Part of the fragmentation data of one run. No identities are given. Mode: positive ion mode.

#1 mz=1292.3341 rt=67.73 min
281.2157 27
311.1477 97
340.9926 45
355.1215 100
371.2254 56
385.1626 42
429.1682 81
445.1678 32
829.2772 35
977.3525 69

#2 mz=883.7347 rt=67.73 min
114.9018 6
184.0718 100
185.0742 13
214.0302 7
242.1380 6
370.2435 6
439.1935 6
568.5501 6
598.8403 7
769.9672 7

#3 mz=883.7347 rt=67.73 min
521.4991 17
522.5633 28
547.5626 17
610.5781 17
627.5925 21
655.5374 15
742.6815 88
848.8738 24
865.8280 89
866.7150 100

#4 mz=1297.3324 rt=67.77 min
311.0436 63
313.1483 85
355.0549 57
356.0130 100
357.1385 88
431.0728 55
459.0959 59
906.4100 78
980.2944 58
1265.2006 53

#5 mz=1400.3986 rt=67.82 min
149.0442 6
163.0583 5
223.0614 10
224.0617 5
225.0415 11
237.0772 100
238.0782 27
239.0735 25
240.0759 5
1381.2877 5

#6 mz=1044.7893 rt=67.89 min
293.2391 3
311.2139 3
387.2427 6
697.5348 45
698.6237 2
699.5293 100
700.3947 3
701.5265 8
1009.8011 2
1027.7666 46

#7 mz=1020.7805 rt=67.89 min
387.3423 9
672.5190 13
673.5214 37
674.5139 82
675.5232 95
697.5540 17
698.5569 50
699.5254 64
701.5994 11
1003.7495 100

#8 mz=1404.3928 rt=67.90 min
982.4481 1
1055.4407 1
1059.3853 3
1129.0557 1
1131.2296 3
1132.2168 3
1133.2902 4
1354.3463 18
1355.2844 100
1404.4130 29

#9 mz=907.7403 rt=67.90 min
355.0324 9
429.0468 18
430.1105 15
560.5493 14
561.5590 9
574.5641 11
610.5427 12
636.5614 10
889.6892 14
890.7111 100

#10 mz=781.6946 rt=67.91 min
184.0753 42
392.2566 42
393.3995 33
483.4789 39
497.4873 36
525.6288 54
563.6379 32
640.6678 40
723.5593 44
763.7631 100

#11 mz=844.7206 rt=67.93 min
184.0378 16
546.4321 7
547.5756 12
548.5094 13
549.4940 14
598.5146 9
599.4879 14
627.5070 8
809.7042 7
827.6910 100

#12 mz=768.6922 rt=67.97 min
468.3916 47
469.4286 40
495.4354 26
496.4284 19
497.5283 18
522.4642 71
523.4302 83
550.4920 67
551.4601 100
751.6746 27

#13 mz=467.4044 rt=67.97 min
109.0847 35
123.0576 20
137.0926 9
155.1176 9
165.2031 7
183.1426 89
193.2433 10
211.1191 100
211.9247 6
239.2356 14

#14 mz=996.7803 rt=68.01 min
647.5226 7
648.5256 18
649.5181 47
650.5037 85
651.4976 88
676.5169 6
677.6121 7
698.6102 13
699.4834 16
979.7307 100

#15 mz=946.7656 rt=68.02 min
598.5220 12
599.5138 15
600.5930 6
626.6311 5
648.5537 13
649.5303 21
650.5536 14
651.5426 23
911.7848 7
929.7805 100

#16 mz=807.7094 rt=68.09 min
184.0949 61
313.2591 51
495.4373 51
523.7112 36
533.4058 44
551.5800 100
552.4636 22
562.8069 23
569.6442 27
590.8170 22

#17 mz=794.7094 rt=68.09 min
494.4676 81
495.4459 71
521.4993 36
522.4889 79
523.5015 84
548.5031 30
549.5032 39
576.5587 67
577.5383 100
777.6979 54

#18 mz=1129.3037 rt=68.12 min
149.0436 85
221.0824 100
225.0411 66
239.0928 75
281.0485 47
285.0078 49
299.0592 84
341.0149 41
355.0666 88
359.0254 85

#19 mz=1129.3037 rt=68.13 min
149.0435 79
221.0824 99
225.0408 79
239.0927 55
281.0487 42
285.0072 54
299.0593 92
355.0670 96
356.0670 37
359.0254 100

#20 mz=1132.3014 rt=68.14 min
281.0102 37
340.9830 35
343.0073 27
355.0536 77
356.0618 52
357.0192 70
429.0743 71
430.0598 60
431.0695 100
432.0456 48

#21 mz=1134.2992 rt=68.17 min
343.0743 40
355.0161 42
356.0714 52
357.0252 100
358.0311 46
429.1373 41
430.1186 48
431.1227 98
432.0899 79
433.0730 49

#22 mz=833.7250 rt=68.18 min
355.0898 18
356.1221 14
521.6204 17
559.5768 14
577.6184 25
692.7614 26
798.8319 20
815.7572 43
816.8041 38
833.7231 100

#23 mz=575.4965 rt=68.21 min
135.0090 10
149.0610 8
163.0696 12
239.1835 27
245.2073 18
263.1707 50
313.2550 36
319.2067 95
501.5109 16
575.4880 100

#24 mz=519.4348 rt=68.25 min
135.0545 10
149.0474 10
175.1143 9
183.1080 30
245.1476 22
257.1377 31
263.1971 63
301.1805 10
319.2347 100
445.4544 12

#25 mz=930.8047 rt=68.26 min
299.1629 16
585.4686 100
609.4573 86
611.4852 10
625.5543 11
671.4720 17
895.7573 8
898.7577 42
912.8723 7
913.6997 60

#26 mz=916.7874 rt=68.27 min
551.4882 85
571.5625 82
577.4983 100
595.4572 32
643.5102 27
857.6134 43
881.7092 45
898.8269 54
899.7772 98
916.7981 85

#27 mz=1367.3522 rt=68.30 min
311.0356 50
355.0685 100
429.1317 38
459.0930 30
682.2827 44
904.3065 36
978.2838 44
1052.3308 79
1318.2548 33
1334.3722 61

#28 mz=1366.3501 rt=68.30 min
311.1183 83
341.0133 49
355.0611 91
429.0788 100
445.1718 37
459.1847 56
503.1598 39
607.2178 59
977.2853 40
1051.3107 40

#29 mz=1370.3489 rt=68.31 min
311.1253 48
341.0165 66
355.0048 44
371.0707 64
460.6876 64
682.3107 55
833.4785 46
905.3553 48
1055.3202 100
1338.5477 42

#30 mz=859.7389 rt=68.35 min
523.5297 8
524.4794 9
575.5946 19
593.4907 5
603.5441 6
718.0369 11
718.7152 100
824.7833 7
841.7660 21
842.8081 38

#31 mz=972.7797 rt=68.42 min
624.5515 16
625.5258 27
626.5472 36
627.5516 31
645.4901 12
649.5549 14
650.6135 31
651.5597 34
653.5374 12
955.7855 100

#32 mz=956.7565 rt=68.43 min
311.1662 5
313.1848 14
609.4905 6
611.4663 100
612.0793 4
613.4973 5
623.4679 38
635.4684 5
683.4840 19
939.7172 48

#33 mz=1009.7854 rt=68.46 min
648.6859 16
663.6144 47
664.6058 91
676.6505 15
688.5562 27
712.7046 19
974.8362 23
977.8844 50
991.8536 24
992.8303 100

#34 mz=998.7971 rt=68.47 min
649.5374 15
650.5308 39
651.5410 46
652.5160 13
653.5209 9
700.5948 13
701.5392 20
963.7538 7
980.7137 5
981.7576 100

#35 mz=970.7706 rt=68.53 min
623.5157 17
624.5029 38
625.5209 100
627.5262 7
647.4536 12
649.5054 16
651.5096 13
673.5240 12
935.8484 5
953.7426 66

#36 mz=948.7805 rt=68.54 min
599.5377 8
600.5198 16
601.5320 17
602.5505 4
649.5472 10
650.5612 28
651.5656 31
913.8724 5
931.1898 5
931.7975 100

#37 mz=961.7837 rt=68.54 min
599.6325 7
600.6392 8
627.5811 9
633.5106 13
640.5759 10
664.6512 8
705.5874 14
926.9141 15
943.8208 32
944.7800 100

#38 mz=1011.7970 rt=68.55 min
649.7466 44
650.6097 51
664.5492 12
665.5577 35
666.5531 57
712.5720 16
951.8782 17
976.8265 15
993.7666 79
994.8104 100

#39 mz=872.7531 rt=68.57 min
573.4928 9
574.4784 23
575.5063 28
576.5254 2
577.5624 3
599.5235 5
600.4838 19
601.5001 22
837.7117 7
855.6742 100

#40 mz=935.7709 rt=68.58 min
575.5076 13
587.6447 10
588.5991 24
589.5974 35
590.5372 25
613.5695 10
662.6414 16
900.7133 12
917.8496 29
918.7377 100

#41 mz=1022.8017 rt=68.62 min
649.5732 16
675.5183 58
676.5638 29
677.5662 39
699.5436 20
700.5692 6
701.5680 9
725.6190 10
987.8922 6
1005.8204 100

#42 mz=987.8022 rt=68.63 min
625.5710 23
626.5457 21
628.5804 12
641.5398 15
659.6298 12
689.8722 14
705.4418 15
952.7769 44
969.7323 76
970.7926 100

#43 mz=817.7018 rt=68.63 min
184.0215 100
185.0223 13
185.9411 4
495.6066 2
496.5463 2
520.5302 1
600.5702 3
798.8129 3
799.7328 19
800.8065 10

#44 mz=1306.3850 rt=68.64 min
355.1674 75
429.1967 100
445.1512 64
459.1398 67
534.1111 56
682.2611 45
754.9651 44
978.1252 44
1052.3375 70
1200.2700 91

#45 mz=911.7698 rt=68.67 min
575.5104 39
576.5206 35
591.5439 18
592.5978 15
614.4737 13
638.5029 24
876.6942 34
893.7554 56
894.7258 95
911.7633 100

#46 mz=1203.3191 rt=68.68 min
280.9837 63
340.9710 46
355.0188 89
356.0291 31
429.0385 100
430.0703 55
431.0547 54
503.0990 42
504.1087 32
505.1073 32

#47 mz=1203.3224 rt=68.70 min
267.0380 19
280.9715 60
281.9964 21
341.0103 46
354.9787 73
356.0724 32
429.0279 100
430.1285 66
503.0632 53
504.1239 30

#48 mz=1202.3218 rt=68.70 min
266.9052 9
280.9398 36
324.9865 9
326.9583 7
340.9791 34
355.0034 69
415.0527 8
429.0210 100
503.0874 53
1185.3218 10

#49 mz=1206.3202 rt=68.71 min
281.0317 64
343.0414 49
355.0862 100
355.9918 54
356.9644 43
429.0371 75
430.1324 76
430.9923 96
432.0858 45
503.1185 43

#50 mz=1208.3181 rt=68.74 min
283.0323 43
343.1114 49
355.1919 48
356.0530 68
357.0610 50
430.0325 58
431.0808 100
432.1409 59
506.0945 56
507.1510 52

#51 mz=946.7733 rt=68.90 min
599.5009 23
601.5245 77
623.5690 10
625.5251 43
627.5613 13
647.5096 16
649.5662 16
651.5715 10
673.5155 10
929.7361 100

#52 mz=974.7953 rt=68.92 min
625.5105 8
626.5244 13
627.5145 15
628.6033 6
650.5187 9
651.5648 14
676.5206 12
677.5978 15
939.8193 7
957.7731 100

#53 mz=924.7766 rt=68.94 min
576.5024 12
577.5334 23
578.5239 30
579.4923 15
597.4810 8
626.5184 15
627.5348 17
645.5427 8
669.4852 9
907.7776 100

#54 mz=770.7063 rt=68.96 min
469.4251 4
495.4715 30
496.4425 96
497.4390 100
523.4924 15
524.4880 59
525.4645 74
551.5045 8
552.5160 36
553.5023 54

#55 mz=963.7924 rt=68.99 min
601.6495 44
602.5451 20
617.5995 13
618.5026 17
665.5026 15
666.5831 22
707.5433 16
928.7462 45
945.7397 82
946.7911 100

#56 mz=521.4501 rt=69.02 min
109.0559 13
135.0345 14
183.1277 50
211.1599 10
237.2214 13
247.1861 22
257.2261 16
265.1830 100
321.2285 16
447.4160 12

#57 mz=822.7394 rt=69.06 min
521.4755 33
522.4855 97
523.4615 100
550.5214 37
551.5220 39
576.5323 31
577.5193 37
604.5715 38
605.5477 65
805.7614 42

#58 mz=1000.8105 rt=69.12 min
650.5591 10
651.5770 15
652.5624 25
653.5542 28
700.5634 8
701.5704 12
702.5663 8
703.6016 11
965.8182 5
983.8307 100

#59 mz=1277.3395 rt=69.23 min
280.9901 45
340.9750 48
354.9872 100
355.9937 46
357.0670 28
429.0537 82
430.1032 41
431.0051 31
503.1159 36
504.2278 35

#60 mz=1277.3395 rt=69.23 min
280.9350 38
282.0033 14
324.9647 11
341.0412 32
354.9930 100
355.9872 40
429.1190 72
430.0482 40
503.0560 44
504.0920 29

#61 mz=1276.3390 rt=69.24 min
266.9885 8
281.0125 39
324.9574 18
340.9609 35
355.0223 100
415.0670 10
429.0504 92
503.0658 49
577.1470 8
1243.2250 8

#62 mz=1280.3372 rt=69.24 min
280.9655 46
340.9369 48
354.9866 83
356.0724 78
356.9561 92
429.0102 76
430.0599 73
431.0455 100
432.1115 39
505.0794 52

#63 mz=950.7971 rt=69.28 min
600.6332 4
601.5194 7
602.5324 15
603.5310 15
650.5612 14
651.5334 19
652.5579 17
653.5387 20
915.7955 5
933.7517 100

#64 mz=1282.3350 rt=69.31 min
281.0923 46
355.0637 100
356.0729 72
357.0783 70
358.0767 65
430.0907 72
431.1069 71
432.0986 40
433.1108 42
1249.2745 53

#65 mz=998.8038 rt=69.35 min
625.5020 28
649.6084 9
651.5334 44
652.5373 31
653.5529 84
675.5480 9
677.5196 24
699.5791 8
725.5132 14
981.7734 100

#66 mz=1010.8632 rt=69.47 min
327.2852 8
634.3890 9
637.5021 11
663.6907 19
665.5948 100
935.0419 7
951.6714 7
978.9193 24
992.8566 33
993.8582 35

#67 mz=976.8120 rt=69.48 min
628.5532 11
629.5516 12
651.5400 8
652.5510 7
653.5679 9
676.5507 6
677.5504 10
678.5746 9
679.5793 11
959.7871 100

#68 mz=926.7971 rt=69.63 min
579.5193 12
580.5378 13
601.5010 7
603.5233 6
626.5392 9
627.4976 13
628.5483 13
629.5370 17
908.9204 6
909.7640 100

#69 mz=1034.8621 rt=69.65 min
463.2260 33
675.5034 27
843.5745 36
855.9465 26
972.6982 34
974.7952 61
977.5157 38
998.8651 45
1016.8335 100
1017.7969 40

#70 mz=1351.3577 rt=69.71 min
280.9941 36
340.9410 42
355.0370 83
356.1192 42
356.9662 24
429.0260 100
430.0844 36
431.0391 39
503.1358 32
504.1548 18

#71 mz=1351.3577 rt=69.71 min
281.0526 39
324.9102 20
340.9614 45
342.0022 17
355.0105 100
356.0754 40
429.0082 99
430.0818 42
503.0905 46
504.1530 32

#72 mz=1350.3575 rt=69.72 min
281.0604 25
325.0201 15
341.0597 48
355.0450 95
369.1194 7
415.0112 8
429.0663 100
503.0452 46
577.1783 7
1317.1985 12

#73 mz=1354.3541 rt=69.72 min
281.0372 33
341.0387 37
355.0227 82
356.1002 59
357.0882 45
429.0721 100
430.1185 68
431.1426 77
504.1580 34
505.0524 27

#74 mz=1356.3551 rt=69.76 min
343.0804 63
355.0584 70
356.1592 47
357.0471 98
358.0349 55
429.1075 61
430.1331 68
431.0753 100
432.1006 49
433.1133 52

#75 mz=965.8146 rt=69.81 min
603.5939 15
604.5724 43
617.6483 13
619.6541 17
620.5792 17
664.5472 8
666.6084 22
930.8843 23
947.8409 48
948.8397 100

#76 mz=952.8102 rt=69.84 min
602.5337 7
603.5306 7
605.5631 10
606.5402 12
607.5386 7
652.5348 10
653.5582 13
654.5331 9
655.5350 11
935.7966 100

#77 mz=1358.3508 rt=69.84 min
283.0477 43
355.9766 39
357.1477 70
359.0659 38
430.1773 53
431.1213 100
432.0993 66
433.2020 52
505.1922 49
507.0362 44

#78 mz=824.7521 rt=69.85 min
523.5078 24
524.4976 62
525.4843 66
549.5242 27
550.5248 86
551.5066 100
577.5557 16
578.5387 62
579.5195 83
807.7292 22

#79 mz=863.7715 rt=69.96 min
313.2894 24
507.4843 8
533.5411 28
551.4663 41
569.4427 12
589.5541 10
607.5540 14
845.7667 29
846.8159 17
863.7622 100

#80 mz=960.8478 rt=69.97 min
602.7205 31
615.5378 43
627.7670 25
631.6602 18
651.7219 17
652.6402 19
678.6624 49
680.5449 27
942.7693 100
943.7872 51

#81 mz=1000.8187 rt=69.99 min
625.5445 6
627.5547 8
651.6461 9
653.5464 55
655.5364 57
679.5602 12
699.6158 21
727.6624 9
965.7781 7
983.7803 100

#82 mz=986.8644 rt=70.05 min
355.3589 54
639.5699 19
641.6368 86
665.5927 100
671.6041 33
680.5377 18
872.7346 12
926.9365 18
968.9158 75
969.8448 82

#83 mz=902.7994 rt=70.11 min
577.5311 5
601.5372 24
602.5517 79
603.5670 96
604.5795 35
605.5609 34
629.6348 6
867.7948 11
884.9554 6
885.7942 100

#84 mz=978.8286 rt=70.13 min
628.5571 6
629.5563 8
630.5717 10
631.5931 11
652.5826 8
653.6206 9
678.5974 11
679.5856 16
681.5693 6
961.8207 100

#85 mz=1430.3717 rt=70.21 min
343.9675 67
431.0958 100
432.1025 68
503.1320 83
504.0808 99
1174.7334 31

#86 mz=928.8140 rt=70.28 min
601.5509 7
602.5632 13
603.5320 14
628.5870 21
629.5714 27
630.5785 16
631.5692 15
893.8082 8
911.0376 11
911.7931 100

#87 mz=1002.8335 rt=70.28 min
629.5886 8
653.5630 14
655.6060 20
656.5950 14
657.5997 16
677.5433 7
679.6025 8
703.5724 14
705.6879 7
985.8121 100

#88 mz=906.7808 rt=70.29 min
561.5342 100
609.5292 15
623.5232 11
624.5533 6
625.5608 10
647.5086 6
649.5531 23
871.7278 6
889.7603 78
906.7937 30

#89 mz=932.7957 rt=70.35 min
95.0847 100
97.1002 48
109.1000 58
111.1171 38
121.0996 40
264.8995 38
510.8079 43
649.5095 53
651.5179 50
652.5264 56

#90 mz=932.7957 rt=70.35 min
585.5190 14
587.5643 63
611.5383 44
613.5956 6
635.5780 9
649.5142 13
651.6195 7
897.7822 8
915.7893 100
932.7885 15

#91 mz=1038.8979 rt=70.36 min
786.6982 27
825.7325 41
880.9042 17
915.9012 30
925.8037 27
939.2649 19
979.1161 19
1004.0543 19
1021.0021 100
1021.8649 31

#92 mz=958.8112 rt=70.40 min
611.5377 41
613.6475 9
617.6341 4
637.6436 8
643.5769 7
659.6373 5
699.5641 6
923.7596 27
940.8658 8
941.8219 100

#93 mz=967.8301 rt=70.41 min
605.6226 10
606.5190 16
619.6697 10
665.6975 9
666.6113 16
667.5792 9
668.6130 8
932.8167 22
949.8269 25
950.8370 100

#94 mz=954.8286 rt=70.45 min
607.6183 6
608.6025 8
628.5878 6
629.5844 6
654.5951 10
655.5718 12
656.5979 6
657.6119 9
919.8999 6
937.8223 100

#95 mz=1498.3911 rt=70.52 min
325.0692 7
341.0531 33
355.0851 49
359.1068 6
415.0370 6
429.0493 100
503.1632 47
1037.4045 7
1238.1477 8
1498.3783 10

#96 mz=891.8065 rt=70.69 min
561.4849 100
575.4804 59
576.5991 91
592.6022 52
594.6379 64
617.6776 58
618.5519 83
649.5139 61
873.7819 90
874.7794 73

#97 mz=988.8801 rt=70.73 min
313.2614 29
341.2182 29
459.4623 26
643.6276 28
705.5883 26
706.6871 35
732.7797 37
858.4275 26
970.9220 94
971.6774 100

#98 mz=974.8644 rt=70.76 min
575.5643 19
619.4887 16
627.4131 23
629.7305 47
653.6391 19
673.5729 15
675.6930 32
815.7878 15
956.8480 69
957.8186 100

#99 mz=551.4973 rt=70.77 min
123.0584 6
125.0718 3
137.0287 5
139.0526 1
151.1023 3
165.0540 3
221.1190 6
239.1697 60
533.4261 1
551.5040 100

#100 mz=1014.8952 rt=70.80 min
612.3635 27
638.3027 34
669.6116 100
684.5328 27
719.6880 39
873.8695 50
938.8094 35
939.7039 29
996.8151 90
999.3270 31

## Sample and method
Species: Mus musculus
Sample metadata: material: lung; strain: C57BL/6J; method: LC-MS/MS lipidomics, HSS T3 column, Velos Orbitrap, positive mode
Data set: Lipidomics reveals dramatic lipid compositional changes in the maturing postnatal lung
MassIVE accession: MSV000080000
